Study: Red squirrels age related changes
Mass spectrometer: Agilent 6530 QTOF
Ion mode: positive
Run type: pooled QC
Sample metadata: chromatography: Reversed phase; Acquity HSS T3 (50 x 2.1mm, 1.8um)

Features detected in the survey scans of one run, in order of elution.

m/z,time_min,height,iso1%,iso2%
404.775,25.55,2.4e3,52,-
792.583,25.56,7.9e3,55,-
409.765,25.56,2.5e3,61,-
429.785,25.56,2.4e3,67,-
781.600,25.56,4.4e3,-,-
408.766,25.57,4.6e3,62,-
408.763,25.58,4.5e3,63,-
420.784,25.58,2.7e3,49,-
383.757,25.59,7.2e3,41,-
783.572,25.59,3.5e3,-,-
337.168,25.59,2.7e3,-,-
633.310,25.60,5.2e3,43,-
520.375,25.60,4.2e3,35,-
608.997,25.60,2.6e3,-,-
428.774,25.60,2.4e3,-,-
862.625,25.61,6.0e3,55,-
169.984,25.61,5.6e3,-,-
758.578,25.61,5.2e3,-,-
884.597,25.61,4.0e3,66,-
828.589,25.61,3.9e3,99,-
826.606,25.61,5.3e3,-,-
823.086,25.61,4.2e3,-,-
176.953,25.61,3.1e3,-,-
824.077,25.61,2.8e3,-,-
405.786,25.61,2.6e3,-,-
174.958,25.62,5.4e3,-,-
133.930,25.62,3.1e3,-,-
902.558,25.62,2.9e3,64,-
182.970,25.63,6.0e3,-,-
844.612,25.63,5.6e3,60,-
880.559,25.63,3.6e3,72,56
892.550,25.63,3.4e3,60,60
827.088,25.64,2.9e3,-,-
886.581,25.64,2.4e3,63,-
139.983,25.64,2.4e3,-,-
639.497,25.65,7.8e3,49,-
427.775,25.65,5.0e3,41,-
898.549,25.65,2.5e3,61,71
876.560,25.65,2.3e3,69,-
426.776,25.66,8.9e3,53,-
605.315,25.66,6.5e3,42,17
816.091,25.66,3.2e3,-,-
868.567,25.66,2.8e3,-,-
815.094,25.67,3.7e3,-,-
396.764,25.68,8.0e3,41,-
812.089,25.68,5.7e3,-,-
397.265,25.68,4.2e3,-,-
821.080,25.69,3.2e3,74,-
791.064,25.71,5.9e3,-,-
421.772,25.71,4.3e3,57,-
817.075,25.72,6.7e3,87,-
799.597,25.73,8.9e3,-,-
816.078,25.73,2.5e3,-,-
339.183,25.74,8.9e3,-,-
809.087,25.74,5.8e3,48,-
792.617,25.74,4.5e3,-,-
803.598,25.74,2.5e3,-,-
841.601,25.75,2.7e3,-,-
800.093,25.76,8.7e3,33,-
816.575,25.76,8.4e3,69,-
435.283,25.76,5.2e3,56,-
341.180,25.76,3.5e3,-,-
415.777,25.76,3.3e3,52,-
787.064,25.76,2.3e3,-,-
873.573,25.76,2.3e3,-,-
414.784,25.76,9.9e3,35,-
405.788,25.77,8.2e3,59,-
779.067,25.77,4.8e3,30,-
803.095,25.77,3.0e3,-,-
805.667,25.77,2.9e3,-,-
768.552,25.78,5.7e3,45,-
890.543,25.78,3.4e3,61,-
438.792,25.78,3.0e3,55,-
786.605,25.79,1.1e4,55,-
384.765,25.79,8.3e3,48,-
872.574,25.79,4.0e3,-,-
929.544,25.81,3.3e3,78,-
819.105,25.81,2.7e3,-,-
835.632,25.81,5.5e3,-,-
878.581,25.81,3.9e3,-,-
822.117,25.81,2.4e3,-,-
425.311,25.82,7.5e3,64,-
845.612,25.82,3.6e3,-,-
185.988,25.82,2.9e3,-,-
434.296,25.82,2.8e3,53,-
822.627,25.83,1.2e4,48,-
761.648,25.83,4.5e3,54,20
923.015,25.83,2.4e3,-,-
761.641,25.84,4.4e3,56,20
784.595,25.84,4.1e3,-,-
869.562,25.84,3.9e3,-,-
785.628,25.84,2.9e3,-,-
147.953,25.84,2.7e3,-,-
906.581,25.84,2.6e3,67,-
879.582,25.84,2.5e3,-,-
844.615,25.85,6.6e3,-,-
689.518,25.85,4.9e3,52,-
783.612,25.85,3.5e3,-,-
870.561,25.86,3.9e3,-,-
803.601,25.86,3.0e3,-,-
